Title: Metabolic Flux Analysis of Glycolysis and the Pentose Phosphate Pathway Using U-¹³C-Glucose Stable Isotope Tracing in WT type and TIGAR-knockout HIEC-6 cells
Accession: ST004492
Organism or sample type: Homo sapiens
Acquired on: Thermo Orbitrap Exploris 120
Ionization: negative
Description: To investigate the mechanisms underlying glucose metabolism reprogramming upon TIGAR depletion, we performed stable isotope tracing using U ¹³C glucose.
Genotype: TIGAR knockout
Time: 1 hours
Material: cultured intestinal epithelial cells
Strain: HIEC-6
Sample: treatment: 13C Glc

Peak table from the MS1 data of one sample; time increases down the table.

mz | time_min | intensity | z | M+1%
732.0158 | 4.23 | 2.2e5 | - | -
272.0187 | 4.23 | 8.5e5 | - | -
809.9958 | 4.23 | 6.5e5 | - | -
928.0426 | 4.23 | 5.3e5 | - | -
145.9655 | 4.23 | 4.0e5 | - | -
575.9969 | 4.23 | 3.9e5 | - | -
783.0260 | 4.23 | 3.3e5 | - | -
764.0370 | 4.24 | 1.7e6 | 1 | 36
846.0401 | 4.24 | 9.1e5 | - | -
1026.0099 | 4.24 | 6.8e5 | - | -
726.9939 | 4.24 | 5.2e5 | - | -
76.2561 | 4.24 | 2.9e5 | - | -
808.9978 | 4.24 | 3.4e5 | - | -
249.0526 | 4.24 | 2.9e5 | - | -
821.5042 | 4.24 | 2.5e5 | - | -
130.0874 | 4.25 | 3.5e5 | - | -
607.1516 | 4.25 | 2.6e5 | - | -
235.9785 | 4.25 | 2.5e5 | - | -
141.0004 | 4.25 | 2.2e5 | - | -
480.0008 | 4.25 | 2.8e5 | - | -
492.9903 | 4.26 | 1.1e6 | - | -
973.5291 | 4.26 | 8.0e5 | - | -
316.9788 | 4.26 | 7.7e5 | - | -
263.0125 | 4.26 | 4.2e5 | - | -
780.0006 | 4.26 | 3.4e5 | - | -
961.0011 | 4.26 | 2.3e5 | - | -
563.9858 | 4.26 | 1.5e6 | 1 | 21
562.9880 | 4.26 | 8.9e5 | - | -
567.0062 | 4.26 | 8.0e5 | - | -
862.0038 | 4.26 | 7.3e5 | - | -
644.9910 | 4.26 | 6.3e5 | - | -
485.0031 | 4.26 | 4.9e5 | - | -
140.9733 | 4.26 | 1.9e5 | - | -
645.9887 | 4.26 | 9.5e5 | - | -
915.4876 | 4.26 | 3.6e5 | - | -
238.9688 | 4.26 | 3.2e5 | - | -
650.0127 | 4.26 | 2.5e5 | - | -
141.0607 | 4.26 | 2.0e5 | - | -
727.9920 | 4.27 | 6.8e5 | - | -
483.9867 | 4.27 | 3.0e5 | - | -
400.9839 | 4.27 | 2.9e5 | - | -
305.0345 | 4.28 | 5.8e5 | - | -
403.0001 | 4.28 | 3.0e5 | - | -
863.0069 | 4.28 | 2.2e5 | - | -
996.9892 | 4.28 | 3.6e5 | - | -
967.9678 | 4.28 | 3.3e5 | - | -
223.0128 | 4.28 | 2.5e5 | - | -
211.0758 | 4.28 | 2.1e5 | - | -
398.9819 | 4.29 | 9.4e5 | - | -
944.0067 | 4.29 | 7.9e5 | - | -
482.9797 | 4.29 | 5.4e5 | - | -
914.9862 | 4.29 | 4.7e5 | - | -
1037.9906 | 4.29 | 2.8e5 | - | -
365.0315 | 4.29 | 2.7e5 | - | -
833.4848 | 4.29 | 2.4e5 | - | -
832.9832 | 4.29 | 5.7e5 | - | -
862.5051 | 4.29 | 2.4e5 | - | -
423.1120 | 4.30 | 8.5e5 | 1 | 16
1009.4714 | 4.30 | 1.8e5 | - | -
926.9668 | 4.30 | 5.8e5 | - | -
400.9766 | 4.30 | 3.0e5 | - | -
915.9597 | 4.30 | 2.5e5 | - | -
968.4697 | 4.30 | 2.0e5 | - | -
365.1353 | 4.30 | 2.0e5 | - | -
218.9583 | 4.31 | 3.4e5 | - | -
955.9877 | 4.31 | 2.9e5 | - | -
305.0075 | 4.31 | 2.0e5 | - | -
938.0809 | 4.31 | 1.9e5 | - | -
317.9767 | 4.31 | 1.9e6 | - | -
780.5018 | 4.31 | 1.9e5 | - | -
873.9848 | 4.32 | 6.1e5 | 1 | 25
387.0427 | 4.32 | 3.1e5 | - | -
709.9783 | 4.32 | 3.0e5 | - | -
633.0657 | 4.32 | 1.8e5 | - | -
649.0093 | 4.32 | 9.9e5 | - | -
201.0255 | 4.32 | 8.0e5 | - | -
1008.9694 | 4.32 | 5.0e5 | 1 | 52
977.0208 | 4.32 | 2.2e5 | - | -
731.0123 | 4.33 | 1.0e6 | - | -
791.9818 | 4.33 | 4.7e5 | 1 | 32
750.9801 | 4.33 | 4.1e5 | - | -
874.4860 | 4.33 | 2.7e5 | 2 | 57
778.9922 | 4.33 | 2.4e5 | - | -
927.4684 | 4.33 | 1.9e5 | - | -
938.9476 | 4.33 | 1.8e5 | - | -
223.0276 | 4.33 | 4.8e5 | - | -
844.9637 | 4.33 | 3.7e5 | - | -
885.9648 | 4.33 | 3.3e5 | - | -
783.0255 | 4.33 | 2.1e5 | - | -
803.9624 | 4.33 | 2.0e5 | - | -
116.9285 | 4.34 | 6.6e5 | - | -
387.0098 | 4.34 | 2.2e5 | - | -
865.0287 | 4.34 | 1.9e5 | - | -
751.9536 | 4.34 | 2.2e5 | - | -
200.0540 | 4.35 | 1.7e6 | - | -
979.9489 | 4.35 | 1.9e5 | - | -
164.0387 | 4.35 | 7.2e5 | - | -
318.9744 | 4.35 | 2.7e5 | - | -
116.9285 | 4.35 | 8.8e5 | - | -
119.0170 | 4.35 | 6.6e5 | - | -
833.9572 | 4.35 | 2.5e5 | - | -
738.0601 | 4.36 | 2.3e5 | - | -
492.0511 | 4.36 | 3.1e5 | - | -
762.9607 | 4.36 | 2.6e5 | - | -
897.9465 | 4.36 | 1.8e5 | - | -
223.0279 | 4.37 | 4.9e5 | - | -
574.0540 | 4.37 | 2.8e5 | - | -
656.0569 | 4.37 | 2.3e5 | - | -
410.0478 | 4.37 | 2.2e5 | - | -
696.9889 | 4.37 | 2.0e5 | - | -
164.0387 | 4.37 | 1.0e6 | - | -
246.0417 | 4.37 | 1.0e6 | 1 | 11
191.9838 | 4.37 | 7.3e5 | - | -
236.9712 | 4.38 | 1.7e6 | 1 | 7
168.9893 | 4.38 | 4.2e5 | - | -
750.9554 | 4.38 | 2.1e5 | - | -
200.0540 | 4.38 | 1.6e6 | - | -
74.0247 | 4.38 | 5.1e5 | - | -
236.9769 | 4.39 | 6.1e5 | - | -
143.9914 | 4.39 | 3.9e5 | - | -
118.9695 | 4.39 | 3.2e5 | - | -
119.0170 | 4.39 | 8.9e5 | 1 | 6
223.0278 | 4.40 | 5.8e5 | 1 | 9
89.0244 | 4.40 | 3.1e5 | - | -
246.1095 | 4.40 | 2.1e5 | - | -
74.0247 | 4.40 | 5.7e5 | - | -
190.9860 | 4.40 | 2.8e5 | - | -
161.0456 | 4.40 | 1.8e5 | - | -
208.1190 | 4.41 | 2.8e5 | - | -
335.1477 | 4.41 | 2.3e5 | - | -
443.1407 | 4.41 | 1.8e5 | - | -
119.0170 | 4.41 | 1.0e6 | - | -
290.0882 | 4.41 | 2.7e5 | - | -
194.9058 | 4.42 | 7.5e5 | - | -
85.0043 | 4.42 | 4.0e5 | - | -
668.9523 | 4.43 | 2.0e5 | - | -
191.9838 | 4.43 | 6.0e5 | - | -
172.9579 | 4.44 | 3.2e5 | - | -
196.9943 | 4.45 | 7.9e5 | - | -
154.0619 | 4.45 | 2.4e5 | - | -
171.0387 | 4.46 | 9.0e5 | - | -
402.0370 | 4.46 | 5.1e5 | 1 | 9
484.0401 | 4.46 | 4.2e5 | - | -
178.9837 | 4.46 | 4.2e5 | - | -
566.0432 | 4.46 | 3.7e5 | 1 | 19
648.0463 | 4.46 | 2.9e5 | 1 | 15
672.0073 | 4.46 | 2.8e5 | 1 | 18
754.0105 | 4.46 | 2.6e5 | - | -
119.0170 | 4.46 | 8.4e5 | - | -
221.0307 | 4.46 | 7.7e5 | - | -
320.0340 | 4.46 | 5.5e5 | 1 | 11
236.9528 | 4.46 | 3.3e5 | - | -
189.9656 | 4.46 | 3.1e5 | - | -
154.9474 | 4.47 | 1.4e6 | - | -
172.9579 | 4.47 | 9.8e5 | - | -
215.0649 | 4.47 | 4.4e5 | - | -
203.0285 | 4.47 | 4.1e5 | - | -
238.0309 | 4.47 | 3.7e5 | - | -
250.9846 | 4.47 | 3.1e5 | - | -
114.9341 | 4.47 | 3.1e5 | - | -
75.0281 | 4.47 | 2.6e5 | - | -
170.0435 | 4.47 | 2.2e5 | - | -
249.9866 | 4.47 | 2.2e5 | - | -
208.9739 | 4.47 | 2.1e5 | - | -
88.0404 | 4.47 | 1.4e6 | - | -
195.9058 | 4.47 | 4.1e5 | 1 | 13
272.8832 | 4.47 | 3.9e5 | - | -
135.0299 | 4.47 | 3.4e5 | - | -
256.0915 | 4.47 | 2.5e5 | - | -
83.0251 | 4.47 | 2.5e5 | - | -
232.9247 | 4.47 | 2.3e5 | - | -
179.0561 | 4.47 | 2.2e5 | - | -
298.1296 | 4.47 | 2.1e5 | - | -
192.9114 | 4.47 | 1.9e5 | - | -
257.0755 | 4.48 | 3.0e5 | - | -
495.0560 | 4.48 | 2.2e5 | - | -
253.0864 | 4.48 | 2.2e5 | - | -
570.0883 | 4.48 | 2.1e5 | - | -
487.1781 | 4.48 | 8.1e5 | 1 | 18
269.0878 | 4.48 | 3.0e5 | - | -
332.0899 | 4.48 | 2.5e5 | - | -
488.0851 | 4.48 | 2.0e5 | - | -
510.0668 | 4.48 | 2.0e5 | - | -
167.0438 | 4.49 | 1.7e6 | 1 | 7
322.1133 | 4.49 | 1.1e6 | 1 | 11
146.0589 | 4.49 | 8.2e5 | 1 | 14
258.9870 | 4.49 | 1.9e5 | - | -
100.9336 | 4.49 | 1.2e6 | - | -
314.1103 | 4.49 | 1.2e6 | - | -
895.2242 | 4.49 | 2.1e5 | - | -
295.1023 | 4.49 | 3.7e5 | - | -
78.2786 | 4.49 | 2.0e5 | - | -
753.1999 | 4.49 | 1.9e5 | - | -
101.0720 | 4.50 | 1.4e6 | - | -
84.0455 | 4.50 | 1.2e6 | 1 | 7
348.0485 | 4.50 | 6.9e5 | 1 | 12
82.0298 | 4.50 | 4.6e5 | - | -
384.9715 | 4.50 | 4.1e5 | - | -
99.0564 | 4.50 | 3.0e5 | - | -
329.0871 | 4.50 | 2.9e5 | - | -
